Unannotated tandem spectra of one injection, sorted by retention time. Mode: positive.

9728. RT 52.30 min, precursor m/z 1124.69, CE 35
strong: 1066.51; 1106.59. weak: 995.61.

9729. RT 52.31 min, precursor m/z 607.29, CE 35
strong: 547.24; 548.31. weak: 395.18; 575.28; 579.37.

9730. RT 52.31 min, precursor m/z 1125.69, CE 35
strong: 1066.70; 1067.59; 1107.68. weak: 996.60; 1106.75.

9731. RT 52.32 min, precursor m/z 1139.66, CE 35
strong: 1081.60; 1121.59. weak: 1010.50.

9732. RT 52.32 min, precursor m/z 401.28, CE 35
strong: 145.21; 173.27; 187.21; 197.16; 209.22; 211.26; 215.18; 221.07; 223.27; 265.23; 307.20; 317.34; 331.24; 343.24; 346.29; 383.30; 386.06; 392.19.

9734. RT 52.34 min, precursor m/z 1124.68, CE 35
strong: 1066.52; 1106.58. weak: 995.70.

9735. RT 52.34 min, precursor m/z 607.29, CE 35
strong: 547.27; 548.32. weak: 395.18; 575.27; 579.26.

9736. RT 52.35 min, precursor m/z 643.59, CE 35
strong: 413.43; 430.34; 431.42; 449.33; 625.31; 626.42. weak: 240.84; 387.23; 432.13; 438.02; 450.41; 533.69; 581.33; 583.03; 604.48; 609.21; 616.26; 621.94.

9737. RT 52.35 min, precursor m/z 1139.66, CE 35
strong: 1081.55; 1121.57.

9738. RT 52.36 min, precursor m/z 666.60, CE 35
strong: 288.84; 310.25; 380.46; 414.23; 432.67; 500.88; 529.00; 538.32; 575.50; 576.87; 596.07; 599.03; 649.15; 657.45. weak: 360.49; 382.41; 499.50; 593.00.

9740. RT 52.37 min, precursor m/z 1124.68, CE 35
strong: 1066.61; 1106.64. weak: 995.65; 1065.85.

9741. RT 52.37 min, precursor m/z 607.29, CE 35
strong: 547.27; 579.25. weak: 395.25; 548.36; 575.23.

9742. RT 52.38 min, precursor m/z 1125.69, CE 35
strong: 1066.69; 1067.62; 1107.77. weak: 996.55; 1107.05.

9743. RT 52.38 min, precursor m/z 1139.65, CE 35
strong: 1081.55; 1121.59. weak: 1010.49.

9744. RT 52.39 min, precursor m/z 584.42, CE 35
strong: 221.25; 352.19; 378.33; 389.33; 438.19; 491.38; 492.32; 504.40; 566.19. weak: 249.35; 299.66; 325.23; 351.31; 372.28; 376.27; 412.79; 509.88; 569.34.

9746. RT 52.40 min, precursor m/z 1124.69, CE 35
strong: 1065.63; 1066.58; 1105.60; 1106.61. weak: 994.62; 995.65; 1038.61; 1096.60.

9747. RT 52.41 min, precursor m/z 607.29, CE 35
strong: 395.26; 547.22; 579.22. weak: 548.31; 575.23.

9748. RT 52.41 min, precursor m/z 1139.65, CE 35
strong: 1081.56; 1121.56. weak: 1010.51.

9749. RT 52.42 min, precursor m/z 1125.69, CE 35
strong: 1066.70; 1067.61; 1107.64. weak: 996.70.

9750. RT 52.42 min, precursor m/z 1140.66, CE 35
strong: 1082.02; 1082.64; 1122.55. weak: 1011.60; 1054.56; 1112.60.

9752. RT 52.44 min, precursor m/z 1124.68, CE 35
strong: 1065.78; 1066.59; 1106.57. weak: 995.57; 1096.72.

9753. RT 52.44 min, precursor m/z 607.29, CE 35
strong: 395.24; 547.29; 548.35; 579.21. weak: 519.22; 575.29; 580.31.

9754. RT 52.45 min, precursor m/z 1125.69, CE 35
strong: 1067.51; 1107.63. weak: 996.66.

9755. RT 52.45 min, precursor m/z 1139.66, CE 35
strong: 1081.56; 1121.60. weak: 1010.52.

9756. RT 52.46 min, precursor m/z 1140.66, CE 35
strong: 1081.73; 1082.62; 1122.61. weak: 1121.79.

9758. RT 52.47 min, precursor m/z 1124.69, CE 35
strong: 1066.53; 1106.58. weak: 995.62.

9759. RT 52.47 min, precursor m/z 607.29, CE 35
strong: 395.20; 547.25; 579.25. weak: 548.34; 575.22; 580.43.

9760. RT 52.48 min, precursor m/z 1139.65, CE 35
strong: 1081.50; 1121.54. weak: 1010.63.

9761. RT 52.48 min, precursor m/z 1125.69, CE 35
strong: 1066.80; 1067.61; 1107.63. weak: 996.52.

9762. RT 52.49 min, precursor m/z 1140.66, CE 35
strong: 1082.46; 1122.60. weak: 1011.42.

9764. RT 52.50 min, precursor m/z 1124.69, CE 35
strong: 1065.99; 1066.62; 1106.61. weak: 995.58; 1038.54.

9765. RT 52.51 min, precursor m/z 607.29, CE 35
strong: 395.19; 547.21; 579.26. weak: 548.23; 575.21; 580.32.

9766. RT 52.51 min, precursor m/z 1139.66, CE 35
strong: 1081.59; 1121.61.

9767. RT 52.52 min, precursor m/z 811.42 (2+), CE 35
strong: 680.18; 680.88; 736.92. weak: 666.39; 681.53; 722.80; 727.99; 737.98; 788.51; 793.86; 1066.48; 1164.78; 1165.56; 1166.51; 1222.44.

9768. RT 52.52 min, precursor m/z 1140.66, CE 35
strong: 1081.70; 1082.59; 1122.65. weak: 1011.54; 1122.04.

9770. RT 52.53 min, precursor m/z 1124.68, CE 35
strong: 1066.53; 1106.68. weak: 995.62.

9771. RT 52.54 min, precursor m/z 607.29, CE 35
strong: 395.24; 547.24; 579.28. weak: 548.32; 575.24.

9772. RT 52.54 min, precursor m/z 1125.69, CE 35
strong: 1066.80; 1067.63; 1107.67. weak: 996.55; 1039.68; 1097.62.

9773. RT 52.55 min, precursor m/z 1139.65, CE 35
strong: 1081.55; 1121.59.

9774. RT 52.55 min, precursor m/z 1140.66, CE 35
strong: 1081.66; 1082.55; 1122.51.

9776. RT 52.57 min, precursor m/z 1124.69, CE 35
strong: 1065.71; 1066.59; 1106.59. weak: 995.59.

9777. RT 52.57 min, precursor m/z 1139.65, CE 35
strong: 1081.55; 1121.58. weak: 1010.48.

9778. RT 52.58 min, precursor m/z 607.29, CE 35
strong: 395.19; 547.27. weak: 548.30; 575.22; 579.30.

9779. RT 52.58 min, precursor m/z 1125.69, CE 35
strong: 1066.81; 1067.59; 1107.57. weak: 996.61; 1039.51.

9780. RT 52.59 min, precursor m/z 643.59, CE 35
strong: 431.29; 432.20; 625.31. weak: 338.49; 355.73; 380.46; 399.40; 413.22; 450.05; 478.21; 520.56; 587.14; 593.09; 597.68; 599.52; 607.50; 613.93.

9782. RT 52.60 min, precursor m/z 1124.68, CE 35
strong: 1066.51; 1106.63. weak: 995.54.

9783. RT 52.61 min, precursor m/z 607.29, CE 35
strong: 395.21; 547.26. weak: 548.27; 575.16; 579.27.

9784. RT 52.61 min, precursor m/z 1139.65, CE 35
strong: 1081.55; 1121.62.

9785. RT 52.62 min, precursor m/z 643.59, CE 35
strong: 478.30; 625.22. weak: 398.38; 399.31; 400.18; 430.11; 431.12; 450.16; 511.53; 532.49; 599.17; 608.49; 615.31; 626.16.

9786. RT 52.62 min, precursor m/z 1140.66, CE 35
strong: 1081.97; 1082.61; 1122.58.

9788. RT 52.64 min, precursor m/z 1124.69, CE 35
strong: 1066.00; 1066.62; 1106.60. weak: 995.58; 1038.56; 1096.63.

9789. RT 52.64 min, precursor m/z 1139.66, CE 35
strong: 1081.56; 1121.58. weak: 1010.59.

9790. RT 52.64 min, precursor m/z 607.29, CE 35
strong: 395.21; 547.27; 548.26. weak: 575.25; 579.36.

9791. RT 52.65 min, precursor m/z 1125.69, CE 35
strong: 1066.84; 1067.65; 1107.58. weak: 996.57.

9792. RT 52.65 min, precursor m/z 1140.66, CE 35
strong: 1082.59; 1122.55. weak: 1011.49; 1054.70; 1081.84.

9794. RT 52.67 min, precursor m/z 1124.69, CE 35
strong: 1066.59; 1106.59. weak: 995.59; 1065.89; 1096.56.

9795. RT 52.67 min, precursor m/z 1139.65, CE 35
strong: 1081.55; 1121.60.

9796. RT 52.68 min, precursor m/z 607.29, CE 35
strong: 395.22; 547.24. weak: 548.34; 575.21; 579.33.

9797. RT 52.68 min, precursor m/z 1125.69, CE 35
strong: 1067.62; 1107.58. weak: 996.60; 1066.54.

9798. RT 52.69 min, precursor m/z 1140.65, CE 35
strong: 1081.72; 1082.60; 1122.72. weak: 1054.59; 1121.96.

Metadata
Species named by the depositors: Spinacia oleracea
Mass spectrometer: LTQ-FT (Thermo Fisher Scientific)
Run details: cultivar: Wasesaradaakari; tissue: leaf; organism: Spinacia oleracea
Dataset: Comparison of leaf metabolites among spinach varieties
